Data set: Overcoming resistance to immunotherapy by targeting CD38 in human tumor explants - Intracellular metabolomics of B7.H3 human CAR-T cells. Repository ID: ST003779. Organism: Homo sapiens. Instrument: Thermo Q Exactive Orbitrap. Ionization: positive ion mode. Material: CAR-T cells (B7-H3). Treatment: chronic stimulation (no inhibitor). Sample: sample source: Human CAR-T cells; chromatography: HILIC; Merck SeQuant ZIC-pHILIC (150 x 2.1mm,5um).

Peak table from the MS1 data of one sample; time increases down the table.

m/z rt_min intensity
112.087 9.52 1.6e6
221.003 9.52 9.3e5
219.996 9.52 6.1e5
115.076 9.52 4.8e5
215.067 9.52 3.1e5
190.071 9.52 2.5e5
212.087 9.52 2.4e5
128.071 9.52 2.0e5
245.077 9.54 1.6e6
285.069 9.54 1.4e6
342.103 9.54 4.5e5
227.066 9.54 4.0e5
237.108 9.54 3.3e5
415.085 9.54 2.5e5
172.061 9.54 2.5e5
187.072 9.54 2.1e5
367.061 9.54 2.0e5
86.060 9.56 1.9e6
87.044 9.56 1.7e6
213.088 9.56 5.1e5
197.056 9.56 2.3e5
254.125 9.58 2.1e5
227.114 9.60 8.6e5
229.082 9.60 3.3e5
325.064 9.60 2.9e5
162.076 9.62 1.4e6
213.048 9.62 1.2e6
246.109 9.62 1.1e6
188.056 9.62 8.4e5
303.082 9.62 7.8e5
339.103 9.62 4.9e5
293.098 9.62 4.2e5
267.098 9.62 3.1e5
229.022 9.62 2.5e5
393.103 9.62 2.2e5
203.114 9.64 4.4e5
144.066 9.64 3.2e5
404.130 9.64 2.8e5
186.088 9.66 2.2e5
128.954 9.67 5.0e5
291.082 9.67 4.1e5
305.098 9.67 3.1e5
204.098 9.67 2.5e5
352.055 9.67 2.2e5
236.124 9.67 2.1e5
330.073 9.69 2.0e6
333.077 9.69 1.2e6
199.144 9.69 6.1e5
465.170 9.69 5.7e5
384.115 9.69 5.7e5
217.082 9.69 5.4e5
200.056 9.69 5.2e5
139.050 9.69 4.7e5
179.049 9.69 2.8e5
233.059 9.69 2.7e5
238.092 9.69 2.3e5
298.097 9.69 2.0e5
266.124 9.71 1.5e6
248.113 9.71 3.2e5
131.118 9.71 2.7e5
76.039 9.73 8.7e5
79.043 9.73 7.4e5
150.076 9.73 4.8e5
118.061 9.73 3.7e5
346.047 9.73 3.0e5
315.154 9.75 1.3e6
164.085 9.75 4.9e5
252.108 9.75 3.3e5
257.149 9.75 2.2e5
242.077 9.77 7.1e5
88.039 9.77 2.3e5
238.045 9.79 9.2e5
257.077 9.79 7.8e5
198.053 9.79 4.7e5
260.027 9.79 2.9e5
349.051 9.79 2.2e5
320.037 9.79 2.2e5
227.103 9.81 5.4e5
148.012 9.81 3.7e5
343.190 9.81 3.5e5
244.129 9.81 2.9e5
241.082 9.81 2.4e5
130.044 9.83 3.9e5
219.098 9.83 3.5e5
263.050 9.83 3.4e5
212.085 9.83 2.9e5
148.070 9.83 2.7e5
85.029 9.83 2.5e5
154.068 9.83 2.4e5
156.042 9.85 6.1e5
364.124 9.85 3.2e5
184.007 9.85 2.7e5
129.139 9.85 2.0e5
153.071 9.87 1.6e6
192.025 9.87 1.5e6
89.055 9.87 1.2e6
125.000 9.87 8.5e5
212.103 9.87 6.5e5
250.051 9.87 6.1e5
135.061 9.87 4.2e5
306.130 9.87 3.1e5
490.177 9.87 2.8e5
131.047 9.87 2.4e5
351.044 9.87 2.3e5
107.066 9.89 1.1e6
329.062 9.89 9.4e5
177.090 9.89 5.7e5
226.038 9.89 5.4e5
185.071 9.89 5.3e5
131.034 9.89 4.6e5
126.074 9.89 3.7e5
113.071 9.89 3.3e5
361.059 9.89 3.2e5
198.038 9.89 2.9e5
222.029 9.89 2.7e5
317.083 9.89 2.5e5
214.006 9.89 2.4e5
395.161 9.89 2.3e5
207.998 9.89 2.3e5
340.028 9.91 7.5e5
212.104 9.91 6.2e5
337.135 9.91 4.8e5
284.033 9.91 2.7e5
183.124 9.91 2.6e5
256.093 9.93 1.8e6
232.093 9.93 6.7e5
142.098 9.93 5.5e5
184.008 9.93 2.5e5
257.159 9.95 2.2e5
357.123 9.96 4.0e5
212.064 9.98 1.6e6
560.080 9.98 1.2e6
504.181 9.98 8.4e5
482.199 9.98 7.3e5
164.056 9.98 7.2e5
307.064 9.98 4.3e5
130.098 10.00 8.7e5
178.009 10.00 4.7e5
214.083 10.00 2.3e5
167.082 10.02 6.5e5
336.140 10.02 2.8e5
183.019 10.02 2.8e5
88.039 10.04 1.0e6
190.083 10.04 7.3e5
92.047 10.04 6.6e5
116.034 10.04 5.4e5
228.038 10.04 5.2e5
357.140 10.06 4.5e5
367.110 10.06 3.4e5
74.024 10.06 2.8e5
166.063 10.08 6.1e5
121.045 10.08 2.7e5
339.130 10.08 2.2e5
276.091 10.08 2.1e5
173.021 10.10 1.4e6
450.019 10.10 1.0e6
98.984 10.10 7.7e5
195.003 10.10 5.6e5
355.146 10.10 3.5e5
140.011 10.10 3.3e5
216.985 10.10 3.2e5
242.284 10.10 2.4e5
169.097 10.12 4.8e5
212.104 10.12 4.8e5
506.015 10.12 3.1e5
388.182 10.12 3.0e5
261.072 10.12 2.8e5
472.001 10.12 2.3e5
262.103 10.14 1.0e6
325.113 10.14 7.3e5
287.159 10.14 3.4e5
343.075 10.14 2.9e5
707.222 10.14 2.8e5
277.151 10.14 2.2e5
381.080 10.16 1.6e6
199.072 10.16 4.9e5
301.053 10.16 4.0e5
229.130 10.16 3.4e5
342.140 10.16 3.0e5
310.113 10.16 2.8e5
491.033 10.16 2.6e5
186.124 10.16 2.3e5
538.156 10.16 2.1e5
250.092 10.18 8.5e5
293.098 10.18 6.7e5
166.013 10.18 4.1e5
314.009 10.18 3.1e5
176.082 10.18 2.6e5
245.096 10.18 2.2e5
72.044 10.18 2.1e5
109.101 10.20 4.6e5
116.082 10.20 2.0e5
226.009 10.22 2.5e5
166.085 10.22 2.5e5
281.098 10.22 2.2e5
146.165 10.24 1.2e6
348.070 10.24 5.0e5
276.119 10.24 3.5e5
166.055 10.24 2.5e5
237.196 10.24 2.4e5
